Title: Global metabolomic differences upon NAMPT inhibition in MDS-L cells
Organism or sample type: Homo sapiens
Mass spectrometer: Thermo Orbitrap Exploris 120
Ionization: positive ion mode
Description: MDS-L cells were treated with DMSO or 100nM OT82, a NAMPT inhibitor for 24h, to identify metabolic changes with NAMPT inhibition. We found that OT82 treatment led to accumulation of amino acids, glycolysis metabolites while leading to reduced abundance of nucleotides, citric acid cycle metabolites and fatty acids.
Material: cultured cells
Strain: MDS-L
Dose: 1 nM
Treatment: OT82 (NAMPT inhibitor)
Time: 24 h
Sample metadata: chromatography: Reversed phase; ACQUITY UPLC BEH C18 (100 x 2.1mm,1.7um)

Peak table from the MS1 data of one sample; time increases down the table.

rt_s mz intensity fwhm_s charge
153 126.103 1.2e5 3 -
153 443.241 5.3e4 2 1
153 415.303 9.5e4 4 1
153 466.318 4.3e4 2 -
153 410.348 3.8e4 2 -
153 501.087 4.7e4 1 1
153 548.314 3.7e4 1 -
153 421.794 3.4e4 2 -
153 172.133 3.1e4 2 -
153 508.189 3.0e4 1 -
153 443.807 2.8e4 4 -
153 485.113 5.0e5 2 1
153 534.275 1.5e5 1 -
153 371.277 1.4e5 2 1
153 511.199 7.7e4 2 -
153 463.131 5.7e4 2 1
153 394.353 5.0e4 2 -
153 366.321 4.9e4 1 -
153 822.483 4.5e4 4 1
153 801.553 3.7e4 4 -
153 445.120 3.3e4 2 -
153 480.157 3.0e4 2 -
154 111.020 2.1e5 13 -
154 327.251 2.1e5 2 1
154 350.327 1.0e5 2 1
154 784.584 2.8e4 19 -
154 305.269 2.8e4 2 -
154 99.055 2.4e5 2 -
154 155.129 3.7e4 7 -
154 322.295 3.3e4 2 -
154 176.106 3.3e4 2 -
154 113.071 3.3e5 2 -
154 838.839 8.6e4 12 -
154 556.860 8.5e4 16 -
154 283.224 7.0e4 2 -
154 906.826 4.9e4 10 -
154 737.503 3.7e4 2 1
154 399.214 2.9e4 2 -
155 140.068 4.5e4 13 -
155 688.521 8.5e4 2 1
155 140.082 7.7e4 1 -
155 693.477 5.7e4 2 -
155 123.079 5.6e4 2 -
155 311.219 3.0e4 2 -
156 83.061 2.0e5 1 -
156 524.275 4.2e4 4 1
156 600.469 2.8e5 2 1
156 644.495 1.8e5 2 1
156 649.450 8.5e4 2 1
156 502.293 5.6e4 7 1
156 378.322 3.3e4 2 -
156 605.424 1.4e5 2 1
156 439.303 2.8e4 1 -
157 700.314 3.8e5 2 1
157 727.275 3.8e5 2 1
157 795.263 1.4e5 2 1
157 863.250 8.8e4 2 1
157 974.959 6.4e4 1 -
157 931.238 5.3e4 2 1
157 584.474 4.5e4 2 1
157 680.348 3.5e4 1 1
157 696.343 3.1e4 1 1
157 676.265 3.1e4 2 -
157 556.442 4.0e5 2 1
157 561.398 3.2e5 2 1
157 99.055 2.2e5 1 -
157 710.395 9.0e4 2 1
157 407.656 4.4e4 2 2
157 80.037 2.6e5 96 -
157 540.447 9.8e4 2 1
158 675.262 9.6e4 2 -
158 83.061 2.3e5 1 -
158 496.421 2.3e5 3 1
158 202.135 5.2e4 2 1
158 452.337 3.8e4 2 -
159 548.301 3.0e5 2 1
159 452.395 2.8e5 3 1
159 531.274 2.3e5 2 1
159 569.230 1.5e5 2 1
159 110.522 5.8e4 4 -
159 574.317 5.1e4 2 1
159 604.364 4.9e4 2 1
159 195.123 3.2e4 3 -
159 610.317 2.7e4 2 -
159 363.311 1.4e5 2 1
159 407.277 3.7e4 2 -
160 364.342 5.0e5 3 1
160 427.246 1.8e5 2 1
160 336.311 1.5e5 3 1
160 450.322 1.1e5 2 1
160 151.096 4.2e4 2 -
160 725.532 3.2e4 26 -
160 319.284 4.3e4 3 -
160 85.076 3.0e5 1 -
160 99.055 2.5e5 1 -
160 111.092 1.0e5 1 -
160 194.118 2.9e4 12 -
161 83.061 3.0e5 1 -
161 145.986 1.7e5 22 -
161 97.076 1.2e5 3 -
